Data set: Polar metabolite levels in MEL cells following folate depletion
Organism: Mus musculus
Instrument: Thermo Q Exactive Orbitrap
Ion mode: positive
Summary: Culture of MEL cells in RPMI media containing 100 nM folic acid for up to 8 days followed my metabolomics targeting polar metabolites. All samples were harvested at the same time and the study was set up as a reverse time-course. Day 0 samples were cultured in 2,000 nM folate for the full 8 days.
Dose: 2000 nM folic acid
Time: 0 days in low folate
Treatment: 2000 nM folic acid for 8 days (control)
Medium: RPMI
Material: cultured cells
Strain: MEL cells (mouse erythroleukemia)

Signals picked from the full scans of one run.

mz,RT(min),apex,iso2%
87.175,2.54,5.9e4,-
254.159,2.56,1.3e5,-
212.212,2.56,1.2e5,-
798.634,2.56,9.8e4,-
241.059,2.56,6.2e4,-
204.069,2.61,2.7e5,-
138.091,2.61,1.9e5,-
346.310,2.61,1.3e5,-
334.295,2.61,1.3e5,-
157.170,2.61,8.6e4,-
397.379,2.61,7.6e4,-
676.489,2.61,7.5e4,-
748.524,2.61,7.1e4,-
246.206,2.61,6.7e4,-
171.185,2.61,6.4e4,-
353.120,2.63,3.6e5,-
169.076,2.63,2.2e5,-
100.076,2.63,2.0e5,-
664.460,2.63,1.4e5,-
620.436,2.63,1.4e5,-
193.002,2.63,1.3e5,-
798.539,2.63,9.9e4,-
270.315,2.63,9.4e4,-
260.185,2.63,9.0e4,-
334.338,2.63,8.8e4,-
211.180,2.63,8.7e4,-
778.536,2.63,8.6e4,-
904.589,2.63,8.6e4,-
722.509,2.63,7.5e4,-
680.512,2.63,6.4e4,-
311.185,2.63,6.3e4,-
83.067,2.63,5.9e4,-
339.180,2.63,5.8e4,-
284.331,2.64,7.6e4,-
162.058,2.66,4.3e5,-
173.078,2.66,1.3e5,-
251.981,2.66,1.0e5,-
156.102,2.66,8.6e4,-
290.269,2.66,8.5e4,-
127.087,2.66,8.3e4,-
740.556,2.66,7.8e4,-
290.123,2.66,7.5e4,-
143.081,2.66,7.4e4,-
184.133,2.66,7.3e4,-
276.180,2.66,7.0e4,-
245.149,2.66,7.0e4,-
156.138,2.66,6.9e4,-
257.152,2.66,6.9e4,-
116.126,2.66,6.8e4,-
400.305,2.66,6.4e4,-
206.138,2.68,1.9e5,-
133.086,2.68,1.4e5,-
145.097,2.68,1.2e5,-
140.082,2.68,1.0e5,-
150.112,2.68,7.3e4,-
274.131,2.68,7.3e4,-
89.060,2.71,2.6e5,-
170.045,2.71,2.4e5,-
188.056,2.71,2.1e5,-
409.183,2.71,1.5e5,-
112.076,2.71,8.6e4,-
165.113,2.71,8.5e4,-
235.117,2.71,7.7e4,-
185.201,2.71,6.8e4,-
288.112,2.71,6.3e4,-
400.244,2.71,6.2e4,-
280.162,2.71,5.8e4,-
74.060,2.73,2.1e5,-
259.201,2.73,8.0e4,-
275.160,2.73,6.7e4,-
250.051,2.73,6.6e4,-
358.207,2.73,6.6e4,-
305.243,2.73,6.3e4,-
269.179,2.73,6.2e4,-
297.102,2.73,6.1e4,-
302.159,2.73,6.0e4,-
373.242,2.73,5.7e4,-
166.097,2.75,9.5e4,-
246.133,2.75,8.7e4,-
136.022,2.75,7.6e4,-
131.081,2.78,4.1e5,-
312.326,2.78,1.6e5,-
300.092,2.78,1.3e5,-
176.139,2.78,1.2e5,-
202.108,2.78,8.5e4,-
156.138,2.78,7.7e4,-
159.169,2.78,7.0e4,-
91.743,2.78,6.8e4,-
281.178,2.78,6.4e4,-
125.107,2.78,6.4e4,-
309.087,2.78,6.3e4,-
98.096,2.78,5.9e4,-
649.631,2.80,6.6e4,-
142.086,2.80,6.1e4,-
304.299,2.83,4.9e5,-
296.098,2.83,4.5e5,-
251.123,2.83,4.5e5,-
75.100,2.83,1.3e5,-
254.175,2.83,6.0e4,-
70.065,2.85,1.7e5,-
348.326,2.85,1.3e5,-
155.118,2.85,8.0e4,-
570.457,2.85,7.5e4,-
280.175,2.88,4.4e5,-
206.066,2.88,9.2e4,-
208.154,2.88,8.1e4,-
217.154,2.88,7.1e4,-
284.294,2.88,6.7e4,-
252.144,2.88,1.0e5,-
217.107,2.90,1.8e5,-
244.263,2.90,1.6e5,-
358.201,2.90,1.5e5,-
240.142,2.90,1.1e5,-
701.557,2.90,7.4e4,-
241.059,2.90,7.2e4,-
331.002,2.90,6.9e4,-
173.128,2.90,6.7e4,-
235.118,2.92,1.1e5,-
116.126,2.92,7.6e4,-
200.128,2.92,7.0e4,-
163.133,2.92,6.9e4,-
124.087,2.95,7.6e5,-
203.183,2.95,2.0e5,-
286.310,2.95,1.7e5,-
152.071,2.95,1.6e5,-
311.148,2.95,1.1e5,-
116.071,2.95,9.6e4,-
257.152,2.95,7.7e4,-
730.572,2.95,7.1e4,-
279.093,2.95,6.1e4,-
314.180,2.97,1.9e5,-
189.049,2.97,9.1e4,-
137.082,2.97,8.0e4,-
148.025,2.97,6.2e4,-
123.050,3.00,1.4e5,-
154.097,3.00,1.2e5,-
155.081,3.00,8.1e4,-
114.066,3.00,6.5e4,-
728.557,3.00,6.2e4,-
142.086,3.00,6.1e4,-
295.165,3.00,6.0e4,-
73.076,3.02,1.4e5,-
112.087,3.02,1.2e5,-
174.055,3.02,1.2e5,-
260.185,3.02,7.1e4,-
692.520,3.02,6.5e4,-
360.201,3.02,6.2e4,-
178.123,3.05,3.8e5,-
124.052,3.05,3.2e5,-
448.363,3.05,1.6e5,-
192.069,3.05,1.3e5,-
191.061,3.05,1.1e5,-
320.163,3.05,9.6e4,-
248.077,3.05,7.7e4,-
310.310,3.05,7.0e4,-
258.170,3.05,6.6e4,-
157.097,3.05,6.5e4,-
98.096,3.05,6.3e4,-
342.212,3.05,6.2e4,-
462.190,3.05,6.4e4,-
129.075,3.07,3.6e5,-
176.037,3.07,1.8e5,-
275.106,3.07,1.4e5,-
90.055,3.07,1.2e5,-
247.166,3.07,8.5e4,-
354.124,3.07,7.1e4,-
836.611,3.07,6.2e4,-
167.093,3.10,4.1e5,-
83.060,3.10,1.8e5,-
298.186,3.10,1.2e5,-
110.071,3.10,8.5e4,-
172.097,3.10,7.0e4,-
790.536,3.10,6.6e4,-
275.233,3.10,6.5e4,-
120.065,3.10,6.2e4,-
742.535,3.10,6.1e4,-
245.099,3.12,1.5e5,-
252.109,3.12,6.9e4,-
160.152,3.12,5.7e4,-
223.117,3.14,2.0e5,-
281.295,3.14,6.6e4,-
812.670,3.14,6.0e4,-
246.170,3.17,2.1e5,-
144.927,3.17,2.0e5,-
319.128,3.17,1.8e5,-
188.128,3.17,1.4e5,-
97.040,3.17,8.3e4,-
188.092,3.19,8.8e4,-
148.097,3.22,4.3e5,-
233.186,3.22,2.6e5,-
161.092,3.24,6.7e5,-
144.065,3.24,3.3e5,-
139.018,3.24,2.1e5,-
171.185,3.24,9.7e4,-
239.175,3.24,8.7e4,-
550.628,3.24,6.0e4,-
190.126,3.24,5.8e4,-
750.540,3.24,5.7e4,-
184.133,3.27,5.7e4,-
270.154,3.27,1.9e5,-
